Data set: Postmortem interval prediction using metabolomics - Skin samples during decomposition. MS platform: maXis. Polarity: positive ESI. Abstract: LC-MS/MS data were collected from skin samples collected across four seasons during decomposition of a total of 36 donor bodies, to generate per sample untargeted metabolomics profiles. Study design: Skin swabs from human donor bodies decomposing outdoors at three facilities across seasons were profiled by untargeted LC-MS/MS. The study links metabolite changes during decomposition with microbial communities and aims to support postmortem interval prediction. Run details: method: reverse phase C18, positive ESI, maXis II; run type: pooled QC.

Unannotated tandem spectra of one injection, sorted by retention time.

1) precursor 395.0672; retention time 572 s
           m/z  интенсивность
       337.100           1.00
       338.113           0.30
       335.088           0.21
       338.021           0.21
       367.190           0.20
       195.075           0.20
       378.325           0.17
       393.172           0.16
       377.320           0.15
       159.111           0.14
       217.080           0.11
       171.004           0.09
       337.206           0.04

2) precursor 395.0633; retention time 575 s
           m/z  интенсивность
       337.106           1.00
       338.116           0.26
       357.200           0.26
       348.179           0.24
       195.135           0.17
       391.240           0.17
       380.241           0.16
       338.336           0.15
       377.295           0.14
       392.045           0.13
       377.343           0.13
       337.244           0.05

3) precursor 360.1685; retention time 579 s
           m/z  интенсивность
       163.075           1.00
       316.119           0.16
       323.205           0.09
       163.029           0.03

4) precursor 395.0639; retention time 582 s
           m/z  интенсивность
       337.106           1.00
       338.107           0.45
        97.105           0.21
       234.120           0.16
       393.169           0.15
       377.311           0.14
       124.084           0.13
       333.177           0.12
       338.053           0.09
       233.078           0.09
       369.200           0.09
       318.256           0.08
       376.286           0.05
       337.752           0.04
       195.117           0.03

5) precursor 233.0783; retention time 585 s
           m/z  интенсивность
       233.076           1.00
       207.098           0.06
       204.151           0.03

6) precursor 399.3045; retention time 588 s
           m/z  интенсивность
       399.303           1.00
       337.099           0.23
       297.167           0.20
       104.050           0.18
       212.987           0.17
       279.239           0.16
       354.959           0.15
       380.278           0.14
       339.102           0.11
       381.318           0.10
       397.329           0.09
       340.185           0.06
       338.092           0.05
       338.265           0.05

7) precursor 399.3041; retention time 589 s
           m/z  интенсивность
       337.100           1.00
       339.101           0.90
       324.236           0.72
       240.029           0.62
       190.885           0.52
       223.111           0.50
       299.160           0.49
       193.076           0.48
       382.209           0.45
       325.194           0.44
       340.186           0.35
       360.138           0.31
       338.115           0.12

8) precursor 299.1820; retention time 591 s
           m/z  интенсивность
       159.121           1.00
       297.135           0.66
       258.067           0.55
       256.244           0.52
       129.989           0.18

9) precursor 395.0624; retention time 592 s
           m/z  интенсивность
       337.102           1.00
       201.020           0.13
       338.106           0.12
        80.950           0.11
       393.250           0.10
       190.873           0.09
       336.971           0.09
       377.283           0.07
       377.325           0.07
       377.260           0.07
       229.061           0.06
       335.218           0.06
       355.146           0.05
       341.156           0.04
       287.210           0.03
       337.045           0.02

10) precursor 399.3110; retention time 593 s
           m/z  интенсивность
       341.213           1.00
       355.004           0.89
        83.054           0.75
       243.163           0.75
       282.266           0.65
       188.975           0.64
       337.109           0.61
       397.257           0.60
       223.067           0.58
       163.080           0.57
       351.177           0.49
       340.119           0.48
       247.166           0.47
       190.896           0.44
       363.986           0.43
       205.072           0.36
       338.113           0.31
       364.318           0.26

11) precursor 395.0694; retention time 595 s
           m/z  интенсивность
       337.105           1.00
       226.958           0.20
       257.941           0.14
       337.011           0.14
        83.060           0.14
        90.973           0.12
       241.176           0.10
       351.003           0.09
       393.261           0.09
       338.111           0.08
       393.299           0.08
       158.960           0.07
       226.918           0.05

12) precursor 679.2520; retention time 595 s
           m/z  интенсивность
       365.134           1.00
       337.103           0.55
       366.139           0.22
       338.109           0.10
       367.146           0.05

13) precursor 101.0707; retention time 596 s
           m/z  интенсивность
       101.070           1.00
        79.528           0.04

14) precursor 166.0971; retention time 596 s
           m/z  интенсивность
       125.086           1.00
       124.086           0.97
       107.059           0.39
       124.054           0.31
       125.062           0.22

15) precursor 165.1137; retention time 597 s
           m/z  интенсивность
       165.116           1.00
       107.059           0.16
       161.982           0.12
       124.094           0.10
       118.943           0.09
       115.962           0.09
       148.946           0.09
       153.965           0.07
        94.941           0.05
       123.047           0.05
       146.956           0.03
       134.968           0.02

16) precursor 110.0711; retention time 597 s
           m/z  интенсивность
       110.069           1.00
       106.014           0.33
        96.998           0.27
        98.007           0.26
        98.960           0.24
        88.008           0.23
        79.993           0.23
        97.012           0.21
       102.958           0.18
       100.016           0.17
        92.942           0.15
        88.970           0.10
        87.005           0.05
       101.032           0.04

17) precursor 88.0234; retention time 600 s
           m/z  интенсивность
        87.003           1.00
        88.075           0.13

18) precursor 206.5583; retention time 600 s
           m/z  интенсивность
       105.035           1.00
       162.007           0.28
        84.960           0.15
       125.985           0.11
       178.982           0.11
       143.994           0.10
        95.090           0.07
       183.977           0.07
        95.052           0.06
       179.004           0.06
       200.985           0.06
       106.039           0.06
       185.875           0.06
       104.994           0.06
       142.939           0.06
       107.065           0.05
       181.007           0.05
       190.122           0.05
